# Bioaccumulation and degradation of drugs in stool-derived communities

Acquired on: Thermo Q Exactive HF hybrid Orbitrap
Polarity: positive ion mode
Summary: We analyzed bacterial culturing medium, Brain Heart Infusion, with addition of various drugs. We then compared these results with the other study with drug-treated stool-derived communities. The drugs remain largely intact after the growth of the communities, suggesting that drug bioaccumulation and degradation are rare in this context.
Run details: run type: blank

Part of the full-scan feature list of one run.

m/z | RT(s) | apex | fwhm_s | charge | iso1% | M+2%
212.1646 | 192 | 4.0e4 | 3 | - | - | -
335.1256 | 192 | 3.8e4 | 6 | - | - | -
235.1186 | 192 | 3.7e4 | 8 | - | - | -
236.9384 | 192 | 4.2e4 | 5 | - | - | -
206.0668 | 192 | 4.2e4 | 4 | - | - | -
251.1275 | 192 | 4.1e4 | 4 | - | - | -
214.0703 | 192 | 1.7e5 | 5 | - | - | -
214.1129 | 192 | 9.8e4 | 8 | - | - | -
195.1129 | 192 | 6.3e4 | 36 | - | - | -
167.0817 | 192 | 6.1e4 | 13 | - | - | -
220.8910 | 192 | 5.8e4 | 11 | - | - | -
120.0907 | 192 | 4.8e4 | 9 | - | - | -
170.0274 | 192 | 4.6e4 | 3 | - | - | -
236.1127 | 192 | 4.4e4 | 17 | - | - | -
77.0395 | 193 | 2.5e5 | 8 | - | - | -
214.0312 | 193 | 2.1e5 | 13 | - | - | -
196.1546 | 193 | 6.4e4 | 5 | - | - | -
161.9695 | 193 | 5.0e4 | 7 | - | - | -
183.1015 | 193 | 4.9e4 | 6 | - | - | -
111.9686 | 193 | 3.8e4 | 6 | - | - | -
202.1436 | 193 | 3.6e4 | 4 | - | - | -
124.0970 | 193 | 7.4e4 | 20 | - | - | -
118.0687 | 193 | 4.4e4 | 5 | - | - | -
227.1276 | 193 | 3.7e4 | 4 | - | - | -
312.9430 | 194 | 1.5e5 | 12 | - | - | -
236.9067 | 194 | 5.4e4 | 11 | - | - | -
252.1809 | 194 | 3.7e4 | 4 | - | - | -
132.1296 | 194 | 7.9e4 | 21 | - | - | -
196.2195 | 194 | 7.2e4 | 22 | - | - | -
88.0219 | 194 | 4.0e4 | 2 | - | - | -
203.2231 | 194 | 4.1e5 | 11 | 1 | 13 | -
185.0234 | 194 | 1.5e5 | 12 | - | - | -
177.0547 | 194 | 6.0e4 | 33 | - | - | -
196.1848 | 194 | 4.7e4 | 9 | - | - | -
227.1388 | 194 | 4.6e4 | 9 | - | - | -
213.0771 | 194 | 4.4e4 | 3 | - | - | -
208.0394 | 194 | 4.2e4 | 3 | - | - | -
249.1850 | 194 | 4.0e4 | 6 | - | - | -
129.9803 | 194 | 3.8e4 | 4 | - | - | -
152.0706 | 194 | 3.4e4 | 6 | - | - | -
145.9542 | 194 | 2.9e4 | 2 | - | - | -
218.9841 | 195 | 9.1e4 | 10 | - | - | -
339.9041 | 195 | 8.9e4 | 8 | - | - | -
417.8467 | 195 | 6.3e4 | 16 | - | - | -
336.9229 | 195 | 5.1e4 | 5 | - | - | -
268.1042 | 195 | 4.9e4 | 11 | - | - | -
97.0651 | 195 | 4.9e4 | 31 | - | - | -
97.9916 | 195 | 4.5e4 | 3 | - | - | -
90.5262 | 195 | 4.0e4 | 4 | - | - | -
188.1071 | 195 | 3.4e4 | 2 | - | - | -
115.1231 | 195 | 3.1e4 | 3 | - | - | -
298.8774 | 195 | 1.3e5 | 14 | - | - | -
132.0962 | 195 | 1.1e5 | 14 | - | - | -
366.8648 | 195 | 5.5e4 | 13 | - | - | -
74.0982 | 195 | 5.3e4 | 5 | - | - | -
462.1467 | 195 | 4.8e4 | 16 | - | - | -
185.1284 | 195 | 4.6e4 | 3 | - | - | -
82.0655 | 195 | 4.1e4 | 2 | - | - | -
271.9165 | 196 | 2.2e5 | 17 | - | - | -
126.0744 | 196 | 4.5e4 | 6 | - | - | -
119.0854 | 196 | 4.3e4 | 2 | - | - | -
85.0845 | 196 | 4.5e4 | 3 | - | - | -
181.1222 | 196 | 3.9e4 | 5 | - | - | -
332.8601 | 196 | 3.1e4 | 4 | - | - | -
137.1073 | 197 | 5.3e4 | 7 | - | - | -
323.8879 | 197 | 4.8e4 | 7 | - | - | -
165.1370 | 197 | 4.5e4 | 7 | - | - | -
122.0601 | 197 | 4.1e4 | 2 | - | - | -
310.2225 | 197 | 2.9e4 | 3 | - | - | -
143.9969 | 197 | 3.2e5 | 15 | - | - | -
158.9612 | 197 | 1.5e5 | 24 | - | - | -
152.9472 | 197 | 8.6e4 | 16 | - | - | -
193.9737 | 197 | 7.4e4 | 14 | - | - | -
214.0677 | 197 | 7.3e4 | 5 | - | - | -
284.8183 | 197 | 6.5e4 | 4 | - | - | -
230.8900 | 197 | 6.4e4 | 9 | - | - | -
213.1599 | 197 | 6.3e4 | 30 | - | - | -
177.9578 | 197 | 4.9e4 | 5 | - | - | -
536.1652 | 197 | 4.6e4 | 20 | - | - | -
98.0967 | 197 | 4.5e4 | 8 | - | - | -
179.1429 | 197 | 4.4e4 | 8 | - | - | -
293.1958 | 197 | 4.0e4 | 4 | - | - | -
209.0920 | 197 | 4.0e4 | 5 | - | - | -
289.9270 | 197 | 1.0e5 | 11 | - | - | -
220.9345 | 197 | 8.3e4 | 15 | - | - | -
255.9442 | 197 | 6.7e4 | 11 | - | - | -
109.1014 | 197 | 5.5e4 | 13 | - | - | -
152.1281 | 197 | 5.5e4 | 33 | - | - | -
388.8440 | 197 | 4.9e4 | 3 | - | - | -
221.1384 | 197 | 4.8e4 | 2 | - | - | -
73.0653 | 197 | 4.4e4 | 4 | - | - | -
135.0805 | 197 | 4.4e4 | 16 | - | - | -
151.1117 | 197 | 3.6e4 | 12 | - | - | -
104.0531 | 197 | 2.8e4 | 4 | - | - | -
159.0304 | 198 | 1.3e5 | 31 | - | - | -
217.0977 | 198 | 4.7e4 | 8 | - | - | -
178.0355 | 198 | 4.7e4 | 10 | - | - | -
195.9682 | 198 | 4.0e4 | 4 | - | - | -
214.0329 | 198 | 2.5e5 | 10 | - | - | -
160.0229 | 198 | 1.0e5 | 10 | - | - | -
63.9983 | 198 | 4.8e4 | 5 | - | - | -
288.9209 | 198 | 4.6e4 | 13 | - | - | -
105.0450 | 198 | 4.2e4 | 12 | - | - | -
132.5285 | 198 | 3.8e4 | 3 | - | - | -
171.9929 | 199 | 5.8e4 | 9 | - | - | -
163.1412 | 199 | 4.8e4 | 3 | - | - | -
171.1016 | 199 | 3.9e4 | 10 | - | - | -
316.1876 | 199 | 2.9e4 | 3 | - | - | -
132.0962 | 199 | 1.2e5 | 12 | - | - | -
137.0710 | 199 | 9.7e4 | 24 | - | - | -
248.9005 | 199 | 4.7e4 | 5 | - | - | -
127.0584 | 199 | 4.2e4 | 3 | - | - | -
212.1485 | 199 | 4.2e4 | 5 | - | - | -
89.1158 | 199 | 3.9e4 | 10 | - | - | -
110.0715 | 199 | 3.0e4 | 4 | - | - | -
84.9601 | 199 | 3.3e5 | 14 | - | - | -
284.4845 | 199 | 8.8e4 | 7 | - | - | -
380.2350 | 199 | 8.2e4 | 10 | - | - | -
339.0685 | 199 | 5.4e4 | 13 | - | - | -
131.6776 | 199 | 3.2e4 | 2 | - | - | -
132.0971 | 200 | 8.7e4 | 5 | - | - | -
96.0528 | 200 | 6.1e4 | 20 | - | - | -
197.1674 | 200 | 5.3e4 | 21 | - | - | -
126.9898 | 200 | 5.1e4 | 11 | - | - | -
233.1221 | 200 | 4.2e4 | 4 | - | - | -
99.0443 | 200 | 3.9e4 | 7 | - | - | -
134.1089 | 200 | 3.8e4 | 7 | - | - | -
153.0911 | 200 | 3.4e4 | 3 | - | - | -
95.0607 | 200 | 1.1e5 | 21 | - | - | -
213.2149 | 200 | 9.6e4 | 20 | - | - | -
272.0080 | 200 | 6.2e4 | 8 | - | - | -
80.0210 | 200 | 5.8e4 | 37 | - | - | -
142.0500 | 200 | 3.9e4 | 3 | - | - | -
186.9563 | 201 | 7.4e4 | 21 | - | - | -
172.0968 | 201 | 5.7e4 | 35 | - | - | -
140.1071 | 201 | 5.3e4 | 12 | - | - | -
95.0495 | 201 | 6.7e5 | 25 | - | - | -
214.1088 | 201 | 1.6e5 | 25 | - | - | -
211.0616 | 201 | 5.7e4 | 31 | - | - | -
142.9590 | 201 | 5.6e4 | 19 | - | - | -
112.0395 | 201 | 5.5e4 | 18 | - | - | -
130.9665 | 201 | 4.4e4 | 4 | - | - | -
235.1185 | 201 | 3.7e4 | 3 | - | - | -
427.2260 | 201 | 3.5e4 | 3 | - | - | -
107.0495 | 201 | 2.9e4 | 3 | - | - | -
151.0867 | 202 | 6.4e4 | 17 | - | - | -
184.0030 | 202 | 5.9e4 | 22 | - | - | -
118.0686 | 202 | 5.3e4 | 10 | - | - | -
145.0496 | 202 | 5.2e4 | 15 | - | - | -
310.2223 | 202 | 5.2e4 | 4 | - | - | -
190.9794 | 202 | 5.0e4 | 14 | - | - | -
119.0846 | 202 | 5.0e4 | 7 | - | - | -
124.0588 | 202 | 4.1e4 | 8 | - | - | -
254.2227 | 202 | 4.0e4 | 3 | - | - | -
214.0992 | 202 | 4.1e5 | 15 | - | - | -
77.0395 | 202 | 3.0e5 | 4 | - | - | -
233.1121 | 202 | 2.6e5 | 33 | - | - | -
214.1483 | 202 | 2.4e5 | 11 | - | - | -
236.0722 | 202 | 1.3e5 | 12 | - | - | -
142.9965 | 202 | 6.2e4 | 34 | - | - | -
143.1068 | 202 | 6.0e4 | 18 | - | - | -
169.1223 | 202 | 5.2e4 | 5 | - | - | -
149.1173 | 202 | 5.1e4 | 13 | - | - | -
154.0864 | 202 | 4.5e4 | 11 | - | - | -
160.0969 | 202 | 4.3e4 | 5 | - | - | -
125.0963 | 202 | 4.0e4 | 4 | - | - | -
246.2423 | 202 | 3.1e4 | 6 | - | - | -
214.1053 | 202 | 2.0e5 | 20 | - | - | -
142.0041 | 202 | 9.3e4 | 18 | - | - | -
199.9880 | 202 | 6.6e4 | 40 | - | - | -
113.0599 | 202 | 4.8e4 | 14 | - | - | -
120.0907 | 202 | 4.3e4 | 6 | - | - | -
74.0605 | 203 | 6.4e5 | 23 | - | - | -
144.0656 | 203 | 5.6e5 | 26 | - | - | -
196.1207 | 203 | 7.6e4 | 15 | - | - | -
107.0607 | 203 | 5.9e4 | 19 | - | - | -
123.0999 | 203 | 4.9e4 | 3 | - | - | -
69.0452 | 203 | 4.8e4 | 22 | - | - | -
215.1391 | 203 | 4.3e4 | 6 | - | - | -
146.1177 | 203 | 4.2e4 | 5 | - | - | -
433.3313 | 203 | 4.1e4 | 4 | - | - | -
206.0669 | 203 | 3.9e4 | 2 | - | - | -
198.1767 | 203 | 1.8e5 | 12 | - | - | -
110.0603 | 203 | 1.7e5 | 26 | - | - | -
215.0163 | 203 | 1.3e5 | 18 | - | - | -
132.1077 | 203 | 1.2e5 | 13 | - | - | -
228.1053 | 203 | 6.9e4 | 7 | - | - | -
214.0636 | 203 | 5.8e4 | 4 | - | - | -
259.1476 | 203 | 5.5e4 | 17 | - | - | -
174.1278 | 203 | 5.1e4 | 7 | - | - | -
235.1689 | 203 | 4.4e4 | 5 | - | - | -
168.1384 | 203 | 4.4e4 | 5 | - | - | -
208.1907 | 203 | 4.0e4 | 4 | - | - | -
191.1277 | 203 | 3.6e4 | 11 | - | - | -
236.9568 | 203 | 3.4e4 | 2 | - | - | -
102.0553 | 204 | 8.0e5 | 30 | - | - | -
219.1743 | 204 | 6.3e4 | 20 | - | - | -
220.8910 | 204 | 5.6e4 | 16 | - | - | -
260.8052 | 204 | 5.4e4 | 4 | - | - | -
145.1223 | 204 | 5.2e4 | 7 | - | - | -
